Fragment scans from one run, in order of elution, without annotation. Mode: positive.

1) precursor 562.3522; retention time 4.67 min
-----
(85.097, 270)
(89.056, 712)
(121.061, 252)
(127.146, 187)
(133.083, 999)
(144.076, 447)
(147.078, 196)
(165.091, 288)
(166.089, 451)
(177.112, 636)
(188.102, 469)
(210.113, 358)
(221.138, 203)
(227.127, 489)
(232.129, 386)
(247.206, 292)
(254.143, 555)
(276.155, 196)
(289.189, 291)
(291.233, 398)
(311.202, 390)
(333.215, 177)
(371.244, 235)
(407.207, 393)
(415.234, 200)
(451.231, 385)
(495.258, 332)
(499.280, 226)
(543.473, 180)
(559.324, 202)
(559.381, 214)
(560.366, 198)
-----

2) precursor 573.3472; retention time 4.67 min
-----
(80.051, 17)
(85.097, 25)
(87.040, 16)
(89.056, 72)
(102.064, 15)
(121.061, 30)
(124.077, 17)
(127.144, 19)
(131.066, 12)
(133.084, 133)
(134.086, 14)
(146.092, 21)
(147.080, 11)
(149.094, 12)
(155.098, 50)
(165.089, 40)
(166.089, 12)
(168.105, 17)
(177.111, 124)
(199.125, 45)
(209.117, 22)
(210.119, 17)
(221.138, 55)
(227.199, 12)
(243.152, 30)
(247.206, 32)
(265.161, 20)
(291.231, 34)
(292.233, 13)
(407.204, 13)
(562.355, 16)
(570.333, 64)
(570.834, 29)
(570.867, 28)
(571.347, 39)
(573.343, 999)
-----

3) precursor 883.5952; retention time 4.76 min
-----
(879.645, 17)
(880.647, 12)
(881.646, 6)
(883.596, 999)
-----

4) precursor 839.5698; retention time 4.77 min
-----
(835.617, 11)
(836.620, 9)
(837.546, 10)
(839.569, 999)
-----

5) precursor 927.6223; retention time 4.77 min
-----
(631.429, 5)
(923.661, 16)
(924.673, 8)
(925.602, 6)
(927.621, 999)
-----

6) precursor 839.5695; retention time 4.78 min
-----
(835.617, 15)
(836.618, 11)
(837.558, 6)
(839.569, 999)
-----

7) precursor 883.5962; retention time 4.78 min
-----
(879.641, 12)
(880.641, 10)
(881.567, 8)
(883.596, 999)
-----

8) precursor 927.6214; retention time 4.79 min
-----
(629.401, 7)
(631.418, 11)
(923.670, 22)
(924.675, 11)
(927.622, 999)
-----

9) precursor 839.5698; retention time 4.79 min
-----
(835.619, 19)
(836.618, 8)
(839.569, 999)
-----

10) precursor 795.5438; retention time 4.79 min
-----
(791.592, 9)
(795.543, 999)
-----

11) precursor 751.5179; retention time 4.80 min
-----
(749.500, 7)
(751.518, 999)
-----

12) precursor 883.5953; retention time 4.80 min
-----
(879.644, 13)
(880.645, 8)
(883.595, 999)
-----

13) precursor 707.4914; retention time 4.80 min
-----
(705.472, 7)
(707.491, 999)
-----

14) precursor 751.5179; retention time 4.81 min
-----
(751.518, 999)
-----

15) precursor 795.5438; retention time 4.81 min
-----
(791.595, 8)
(795.544, 999)
-----

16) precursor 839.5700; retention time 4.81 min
-----
(835.616, 11)
(836.620, 6)
(839.570, 999)
-----

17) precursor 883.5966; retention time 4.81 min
-----
(133.086, 6)
(879.648, 17)
(880.650, 6)
(883.596, 999)
-----

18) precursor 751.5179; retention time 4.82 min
-----
(751.517, 999)
-----

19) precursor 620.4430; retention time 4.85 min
-----
(540.008, 24)
(620.443, 999)
-----

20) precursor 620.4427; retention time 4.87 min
-----
(540.006, 16)
(620.443, 999)
-----

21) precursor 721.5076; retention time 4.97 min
-----
(423.253, 6)
(719.436, 8)
(719.479, 9)
(721.508, 999)
-----

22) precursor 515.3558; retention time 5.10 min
-----
(81.026, 11)
(115.072, 21)
(129.081, 12)
(133.081, 18)
(147.040, 11)
(165.082, 12)
(175.155, 11)
(176.127, 12)
(177.122, 19)
(185.111, 18)
(186.120, 12)
(194.124, 15)
(214.138, 25)
(221.898, 10)
(227.015, 11)
(235.164, 12)
(255.084, 10)
(264.109, 11)
(291.239, 10)
(295.296, 11)
(355.277, 10)
(399.329, 11)
(440.204, 12)
(441.311, 13)
(453.325, 14)
(457.353, 10)
(472.488, 16)
(482.261, 14)
(496.415, 12)
(512.328, 15)
(512.351, 21)
(512.822, 12)
(513.187, 14)
(513.246, 11)
(513.371, 84)
(515.356, 999)
-----

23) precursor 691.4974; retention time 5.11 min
-----
(99.042, 9)
(162.110, 9)
(167.107, 8)
(175.098, 9)
(183.946, 10)
(184.071, 34)
(193.084, 11)
(227.135, 11)
(233.150, 8)
(239.172, 9)
(267.157, 9)
(283.172, 9)
(324.182, 9)
(337.045, 9)
(337.100, 14)
(347.190, 9)
(397.225, 13)
(399.236, 12)
(407.302, 13)
(451.268, 91)
(452.270, 16)
(457.350, 9)
(463.273, 10)
(507.371, 9)
(510.283, 9)
(568.391, 9)
(615.390, 9)
(673.452, 12)
(688.419, 15)
(688.463, 30)
(689.378, 21)
(689.415, 38)
(689.471, 95)
(689.899, 11)
(689.943, 13)
(691.495, 999)
-----

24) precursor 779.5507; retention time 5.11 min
-----
(107.140, 7)
(117.089, 12)
(137.132, 8)
(163.108, 7)
(199.120, 12)
(209.125, 7)
(225.132, 10)
(308.217, 7)
(310.155, 8)
(337.101, 13)
(355.293, 8)
(362.311, 8)
(369.297, 16)
(451.263, 10)
(459.310, 7)
(462.881, 7)
(463.333, 10)
(527.285, 8)
(537.387, 10)
(565.364, 7)
(571.731, 7)
(594.515, 7)
(767.449, 7)
(775.452, 12)
(775.535, 21)
(775.593, 21)
(775.954, 11)
(776.404, 9)
(776.519, 41)
(776.602, 16)
(777.495, 59)
(777.596, 10)
(777.999, 12)
(779.547, 999)
-----

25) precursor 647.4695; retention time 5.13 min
-----
(89.055, 22)
(102.061, 7)
(107.081, 6)
(125.129, 7)
(133.066, 6)
(133.086, 17)
(134.061, 7)
(146.092, 15)
(188.102, 6)
(190.112, 7)
(217.103, 29)
(233.180, 8)
(271.174, 9)
(311.207, 6)
(315.243, 6)
(337.104, 181)
(337.145, 17)
(338.111, 11)
(431.217, 7)
(439.319, 7)
(455.783, 7)
(462.327, 7)
(488.395, 7)
(525.271, 6)
(529.397, 8)
(585.411, 8)
(605.419, 7)
(627.408, 7)
(630.383, 7)
(633.400, 8)
(644.377, 23)
(644.442, 47)
(645.218, 7)
(645.391, 28)
(645.449, 48)
(647.471, 999)
-----

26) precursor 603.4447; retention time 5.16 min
-----
(102.063, 7)
(365.132, 20)
(600.416, 10)
(600.868, 6)
(600.941, 8)
(601.384, 19)
(601.430, 29)
(603.443, 999)
-----

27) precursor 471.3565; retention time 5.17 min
-----
(126.102, 7)
(138.138, 13)
(171.102, 13)
(173.122, 10)
(177.122, 7)
(189.108, 9)
(190.112, 11)
(201.164, 9)
(217.154, 9)
(219.139, 8)
(245.143, 7)
(247.177, 8)
(261.221, 11)
(264.241, 7)
(296.227, 7)
(297.186, 9)
(297.217, 9)
(301.204, 9)
(341.270, 7)
(365.326, 9)
(368.295, 7)
(383.330, 35)
(407.350, 10)
(409.304, 11)
(409.344, 8)
(425.336, 26)
(426.341, 17)
(437.350, 7)
(451.333, 9)
(453.338, 196)
(454.340, 82)
(455.340, 20)
(456.358, 8)
(468.303, 9)
(469.338, 40)
(471.362, 999)
-----

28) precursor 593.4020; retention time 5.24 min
-----
(393.350, 40)
(411.362, 999)
(412.366, 315)
(413.370, 47)
(429.372, 78)
(591.423, 58)
(593.403, 289)
-----

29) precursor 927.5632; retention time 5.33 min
-----
(89.053, 27)
(117.088, 29)
(124.081, 21)
(133.083, 65)
(166.087, 43)
(177.110, 88)
(188.100, 30)
(199.120, 29)
(221.140, 24)
(333.187, 23)
(353.216, 34)
(358.269, 36)
(377.217, 25)
(920.602, 31)
(923.480, 21)
(924.582, 24)
(924.828, 29)
(925.579, 26)
(925.610, 30)
(925.825, 57)
(927.562, 999)
-----

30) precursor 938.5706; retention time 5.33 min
-----
(89.054, 30)
(117.086, 40)
(124.078, 33)
(133.084, 66)
(146.089, 22)
(166.089, 31)
(177.117, 36)
(188.103, 31)
(232.126, 29)
(243.159, 23)
(254.143, 37)
(265.181, 23)
(287.180, 28)
(363.906, 22)
(601.312, 149)
(602.313, 39)
(890.054, 30)
(905.297, 24)
(905.558, 24)
(927.582, 30)
(932.839, 23)
(934.567, 25)
(935.579, 49)
(935.645, 30)
(936.097, 31)
(936.585, 48)
(936.820, 110)
(938.568, 999)
-----

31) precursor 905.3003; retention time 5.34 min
-----
(89.055, 44)
(131.067, 23)
(133.082, 69)
(166.089, 28)
(177.109, 95)
(188.104, 23)
(221.138, 40)
(232.131, 30)
(265.136, 24)
(265.165, 23)
(298.170, 23)
(358.273, 27)
(601.309, 55)
(901.617, 25)
(902.596, 23)
(902.821, 29)
(903.073, 37)
(903.315, 28)
(903.575, 51)
(903.644, 34)
(905.299, 999)
-----

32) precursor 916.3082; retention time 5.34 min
-----
(89.056, 47)
(117.089, 28)
(133.084, 74)
(177.110, 50)
(189.107, 17)
(199.125, 18)
(212.135, 19)
(232.123, 19)
(243.123, 21)
(309.171, 17)
(341.324, 19)
(380.285, 18)
(421.248, 20)
(424.741, 17)
(457.368, 19)
(501.354, 17)
(601.312, 82)
(602.313, 19)
(872.778, 19)
(904.499, 17)
(912.579, 32)
(913.569, 31)
(914.369, 28)
(914.520, 20)
(914.596, 31)
(914.712, 31)
(916.306, 999)
-----

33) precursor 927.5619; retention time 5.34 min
-----
(133.084, 62)
(144.076, 39)
(161.115, 36)
(166.091, 57)
(177.114, 51)
(188.107, 39)
(210.116, 36)
(298.175, 38)
(309.189, 58)
(377.214, 49)
(601.314, 34)
(883.521, 40)
(883.702, 36)
(883.792, 58)
(894.045, 45)
(894.599, 34)
(905.046, 34)
(908.027, 33)
(910.808, 48)
(911.065, 64)
(916.556, 87)
(917.964, 34)
(923.645, 34)
(924.404, 44)
(924.827, 36)
(925.060, 37)
(925.586, 100)
(925.814, 103)
(927.566, 999)
-----

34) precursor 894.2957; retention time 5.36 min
-----
(83.083, 16)
(89.053, 37)
(117.088, 39)
(133.083, 44)
(146.092, 21)
(166.089, 35)
(177.106, 27)
(188.102, 47)
(210.113, 18)
(221.139, 24)
(232.126, 20)
(254.140, 24)
(276.154, 19)
(364.246, 25)
(378.922, 28)
(413.334, 20)
(485.301, 17)
(603.342, 19)
(850.772, 22)
(887.803, 18)
(890.511, 21)
(890.596, 29)
(890.636, 25)
(891.528, 22)
(891.603, 36)
(892.057, 29)
(892.542, 34)
(892.605, 35)
(894.293, 999)
-----

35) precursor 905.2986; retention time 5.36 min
-----
(89.056, 50)
(133.083, 90)
(177.102, 41)
(179.099, 39)
(188.102, 47)
(336.256, 37)
(380.283, 41)
(437.340, 33)
(493.277, 31)
(589.313, 44)
(601.316, 31)
(861.026, 56)
(861.522, 97)
(862.017, 41)
(872.041, 34)
(872.288, 42)
(886.850, 35)
(889.066, 33)
(901.512, 41)
(901.606, 42)
(902.535, 50)
(902.612, 73)
(903.076, 31)
(903.487, 39)
(903.557, 76)
(903.610, 101)
(905.298, 999)
-----

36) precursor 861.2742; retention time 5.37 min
-----
(87.039, 14)
(89.054, 46)
(117.086, 14)
(133.085, 42)
(177.111, 83)
(178.113, 15)
(210.115, 24)
(221.139, 47)
(265.162, 16)
(377.217, 15)
(516.269, 15)
(758.474, 17)
(833.460, 19)
(845.014, 16)
(856.019, 15)
(857.571, 22)
(858.543, 37)
(858.802, 21)
(859.052, 23)
(859.123, 16)
(859.295, 33)
(859.547, 30)
(861.271, 999)
-----

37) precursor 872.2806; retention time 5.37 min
-----
(117.087, 45)
(133.084, 57)
(144.072, 22)
(166.093, 24)
(177.109, 51)
(210.118, 18)
(221.140, 25)
(413.328, 29)
(860.513, 19)
(868.515, 19)
(868.607, 83)
(869.537, 43)
(869.610, 50)
(869.794, 50)
(870.041, 21)
(870.521, 31)
(870.561, 37)
(870.689, 35)
(872.279, 999)
-----

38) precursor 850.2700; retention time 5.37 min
-----
(89.056, 89)
(117.089, 32)
(124.078, 35)
(133.081, 50)
(159.101, 20)
(161.118, 28)
(166.089, 27)
(177.110, 55)
(199.125, 26)
(203.129, 23)
(221.134, 41)
(232.131, 48)
(254.147, 21)
(265.163, 21)
(336.262, 24)
(377.217, 20)
(421.238, 29)
(846.492, 19)
(846.545, 28)
(846.603, 35)
(847.559, 70)
(847.901, 24)
(848.043, 22)
(848.539, 36)
(850.266, 999)
-----

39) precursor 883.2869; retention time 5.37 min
-----
(89.056, 65)
(133.082, 109)
(144.074, 41)
(175.098, 38)
(177.114, 107)
(187.094, 45)
(221.136, 72)
(232.129, 42)
(283.176, 42)
(358.771, 40)
(815.449, 51)
(839.254, 62)
(839.510, 41)
(839.764, 60)
(872.260, 44)
(879.379, 51)
(879.495, 58)
(879.568, 65)
(879.608, 54)
(880.536, 66)
(881.049, 54)
(881.307, 98)
(881.529, 100)
(881.593, 110)
(883.283, 999)
-----

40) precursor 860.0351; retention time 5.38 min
-----
(89.055, 455)
(117.089, 170)
(133.083, 258)
(146.091, 213)
(161.117, 138)
(168.099, 129)
(177.110, 350)
(178.117, 144)
(188.100, 245)
(199.128, 110)
(221.118, 159)
(232.126, 129)
(265.159, 152)
(278.170, 107)
(287.179, 118)
(377.220, 118)
(515.267, 258)
(839.245, 152)
(855.780, 161)
(856.783, 101)
(857.481, 123)
(857.549, 314)
(857.597, 195)
(857.820, 109)
(860.034, 999)
-----

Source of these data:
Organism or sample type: Homo sapiens
MS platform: maXis
Run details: material: skin; clinical group: healthy
Data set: DrugMetabolism
Repository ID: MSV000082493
